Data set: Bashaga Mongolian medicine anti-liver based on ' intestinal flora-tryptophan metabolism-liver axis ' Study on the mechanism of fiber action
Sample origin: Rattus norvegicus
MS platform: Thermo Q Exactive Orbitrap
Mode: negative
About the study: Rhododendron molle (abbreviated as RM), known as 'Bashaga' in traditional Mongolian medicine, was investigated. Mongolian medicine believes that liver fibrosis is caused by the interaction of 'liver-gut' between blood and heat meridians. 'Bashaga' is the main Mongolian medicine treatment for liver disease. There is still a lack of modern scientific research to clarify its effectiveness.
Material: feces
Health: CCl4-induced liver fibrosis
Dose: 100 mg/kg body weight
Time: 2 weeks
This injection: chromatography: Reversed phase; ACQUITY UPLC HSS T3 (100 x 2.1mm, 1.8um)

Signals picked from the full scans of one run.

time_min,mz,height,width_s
7.39,542.3689,1.6e5,9
7.39,642.4661,1.2e5,13
7.39,377.2006,1.1e5,9
7.39,735.4446,1.0e5,9
7.39,178.9148,1.0e5,62
7.39,483.3128,7.8e4,28
7.39,199.8860,7.4e4,31
7.39,283.1370,7.3e4,9
7.39,159.8775,7.2e4,20
7.39,451.3061,7.0e4,28
7.39,188.8606,6.8e4,6
7.39,280.1241,6.4e4,22
7.43,128.0088,4.1e5,24
7.43,103.9189,2.9e5,63
7.43,180.9180,2.6e5,35
7.43,309.2068,2.4e5,15
7.43,212.8839,2.2e5,41
7.43,479.3739,2.1e5,22
7.43,188.8938,1.8e5,37
7.43,163.9277,1.6e5,118
7.43,193.9099,1.5e5,33
7.43,393.2662,1.3e5,11
7.43,475.3431,1.2e5,44
7.43,293.2121,8.6e4,13
7.43,448.3146,8.1e4,24
7.43,195.1381,6.3e4,31
7.47,149.9119,2.6e5,33
7.47,607.3305,1.8e5,11
7.47,324.8458,1.2e5,53
7.47,450.2620,9.6e4,7
7.47,191.9454,7.7e4,50
7.47,136.9086,6.3e4,139
7.47,111.0186,3.6e4,22
7.50,415.2810,4.9e5,11
7.50,104.9266,1.2e5,37
7.50,364.2525,9.8e4,9
7.50,198.8076,5.2e4,77
7.50,208.9356,4.3e4,20
7.50,349.8665,3.3e4,13
7.54,616.1572,4.8e5,9
7.54,635.2260,4.5e5,9
7.54,489.3218,4.4e5,11
7.54,213.9159,4.0e5,37
7.54,501.3216,3.2e5,9
7.54,847.6074,3.0e5,9
7.54,540.2940,3.0e5,7
7.54,608.2068,2.9e5,7
7.54,239.9032,2.7e5,39
7.54,504.3690,2.6e5,9
7.54,102.9474,2.5e5,118
7.54,637.2265,2.4e5,9
7.54,551.3043,1.4e5,22
7.54,441.3006,1.2e5,9
7.54,563.3353,1.2e5,59
7.54,591.2911,1.1e5,9
7.54,166.8907,8.5e4,31
7.54,293.2483,8.1e4,9
7.54,487.3059,8.0e4,26
7.54,608.2818,6.9e4,9
7.54,361.2387,6.5e4,9
7.54,553.3185,5.2e4,13
7.54,311.1685,5.1e4,57
7.54,537.3794,4.7e4,17
7.54,498.2971,4.2e4,15
7.54,306.8154,4.0e4,13
7.54,496.3349,4.0e4,15
7.54,279.7963,3.5e4,15
7.54,565.3736,3.3e4,26
7.57,174.9551,2.4e5,48
7.57,538.3534,2.1e5,7
7.57,379.2851,2.1e5,13
7.57,458.3365,2.1e5,15
7.57,295.2274,1.9e5,9
7.57,209.9483,1.7e5,63
7.57,225.9259,9.8e4,31
7.57,239.1285,8.4e4,22
7.57,433.2956,7.5e4,13
7.57,120.8975,7.2e4,74
7.57,552.3310,7.1e4,9
7.57,337.2384,6.8e4,13
7.57,437.2691,6.7e4,9
7.57,535.3634,5.2e4,42
7.57,159.8857,4.1e4,107
7.57,507.2750,3.4e4,15
7.57,568.3669,3.2e4,11
7.57,369.3010,3.2e4,15
7.57,145.9405,3.1e4,28
7.57,161.8746,3.1e4,26
7.57,555.3317,2.7e4,15
7.61,460.2838,4.9e5,7
7.61,307.8557,1.3e5,70
7.61,457.2967,7.4e4,13
7.61,476.3460,4.2e4,26
7.61,295.1371,3.3e4,9
7.61,637.4310,3.2e4,18
7.61,491.3011,3.2e4,31
7.61,581.3690,2.8e4,9
7.65,479.3375,2.3e5,22
7.65,336.8585,1.7e5,107
7.65,510.3244,1.5e5,9
